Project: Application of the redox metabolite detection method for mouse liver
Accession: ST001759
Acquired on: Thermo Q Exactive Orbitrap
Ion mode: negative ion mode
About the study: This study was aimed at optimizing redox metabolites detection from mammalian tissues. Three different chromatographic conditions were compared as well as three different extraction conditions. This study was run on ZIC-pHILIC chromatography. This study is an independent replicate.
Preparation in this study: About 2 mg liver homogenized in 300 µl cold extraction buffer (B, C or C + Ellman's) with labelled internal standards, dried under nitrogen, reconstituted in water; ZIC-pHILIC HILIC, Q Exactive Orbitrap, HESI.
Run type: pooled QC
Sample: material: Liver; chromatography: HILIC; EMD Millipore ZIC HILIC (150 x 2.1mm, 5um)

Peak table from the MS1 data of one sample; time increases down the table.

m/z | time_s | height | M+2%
316.035 | 547 | 8.4e4 | -
433.132 | 547 | 8.0e4 | -
230.980 | 547 | 7.7e4 | -
227.072 | 547 | 7.4e4 | -
125.005 | 549 | 2.6e5 | -
138.020 | 549 | 1.9e5 | -
115.040 | 549 | 1.8e5 | -
239.060 | 549 | 1.2e5 | -
223.028 | 549 | 1.1e5 | -
371.067 | 549 | 8.7e4 | -
278.002 | 549 | 7.2e4 | -
298.048 | 549 | 6.8e4 | -
305.065 | 549 | 6.3e4 | -
392.053 | 549 | 6.2e4 | -
334.071 | 549 | 6.0e4 | -
457.090 | 550 | 2.7e5 | -
749.086 | 550 | 1.7e5 | -
521.034 | 550 | 1.5e5 | -
501.048 | 550 | 1.3e5 | -
106.981 | 550 | 1.0e5 | -
396.020 | 550 | 8.8e4 | -
411.984 | 550 | 7.9e4 | -
365.136 | 550 | 5.8e4 | -
493.125 | 550 | 5.3e4 | -
324.018 | 550 | 4.4e4 | -
79.957 | 552 | 3.8e5 | -
396.961 | 552 | 3.0e5 | -
306.986 | 552 | 2.5e5 | -
124.014 | 552 | 2.1e5 | -
257.982 | 552 | 1.8e5 | -
201.021 | 552 | 1.6e5 | -
570.999 | 552 | 1.4e5 | -
109.041 | 552 | 1.0e5 | -
249.150 | 552 | 7.5e4 | -
626.065 | 552 | 6.3e4 | -
303.040 | 552 | 5.8e4 | -
349.043 | 552 | 5.3e4 | -
259.985 | 552 | 4.4e4 | -
254.221 | 552 | 4.4e4 | -
294.181 | 552 | 4.0e4 | -
543.015 | 552 | 3.7e4 | -
838.141 | 553 | 3.2e5 | -
253.057 | 553 | 9.1e4 | -
155.108 | 553 | 7.7e4 | -
98.025 | 553 | 7.4e4 | -
227.072 | 553 | 5.6e4 | -
665.113 | 553 | 5.5e4 | -
362.050 | 553 | 5.1e4 | -
245.078 | 553 | 4.5e4 | -
286.978 | 553 | 4.1e4 | -
242.221 | 553 | 3.9e4 | -
80.965 | 555 | 1.8e5 | -
164.000 | 555 | 1.2e5 | -
264.161 | 555 | 1.2e5 | -
458.082 | 555 | 1.2e5 | -
162.958 | 555 | 1.0e5 | -
912.136 | 555 | 7.3e4 | -
90.028 | 555 | 6.7e4 | -
298.047 | 555 | 5.0e4 | -
241.145 | 555 | 5.0e4 | -
137.036 | 555 | 4.9e4 | -
646.051 | 555 | 4.6e4 | -
305.213 | 555 | 4.0e4 | -
291.161 | 555 | 3.9e4 | -
274.093 | 555 | 3.4e4 | -
523.031 | 555 | 3.3e4 | -
267.072 | 556 | 1.4e5 | -
839.143 | 556 | 1.2e5 | -
175.006 | 556 | 1.1e5 | -
175.042 | 556 | 9.2e4 | -
254.034 | 556 | 4.7e4 | -
321.014 | 556 | 3.9e4 | -
86.025 | 556 | 3.6e4 | -
292.059 | 558 | 1.1e5 | -
146.059 | 558 | 8.5e4 | -
542.058 | 558 | 7.1e4 | -
103.999 | 558 | 4.8e4 | -
93.019 | 558 | 4.2e4 | -
386.066 | 558 | 4.1e4 | -
294.180 | 558 | 3.3e4 | -
459.327 | 558 | 2.8e4 | -
426.938 | 559 | 2.5e5 | -
169.992 | 559 | 2.0e5 | -
167.044 | 559 | 1.8e5 | -
493.125 | 559 | 1.7e5 | -
319.048 | 559 | 1.6e5 | -
503.056 | 559 | 1.2e5 | -
127.004 | 559 | 1.2e5 | -
138.986 | 559 | 1.1e5 | -
380.073 | 559 | 1.0e5 | -
147.066 | 559 | 9.9e4 | -
364.991 | 559 | 9.8e4 | -
163.062 | 559 | 9.5e4 | -
96.977 | 559 | 9.4e4 | -
158.127 | 559 | 9.4e4 | -
88.004 | 559 | 8.5e4 | -
260.992 | 559 | 8.2e4 | -
339.058 | 559 | 8.0e4 | -
73.570 | 559 | 7.3e4 | -
143.046 | 559 | 7.0e4 | -
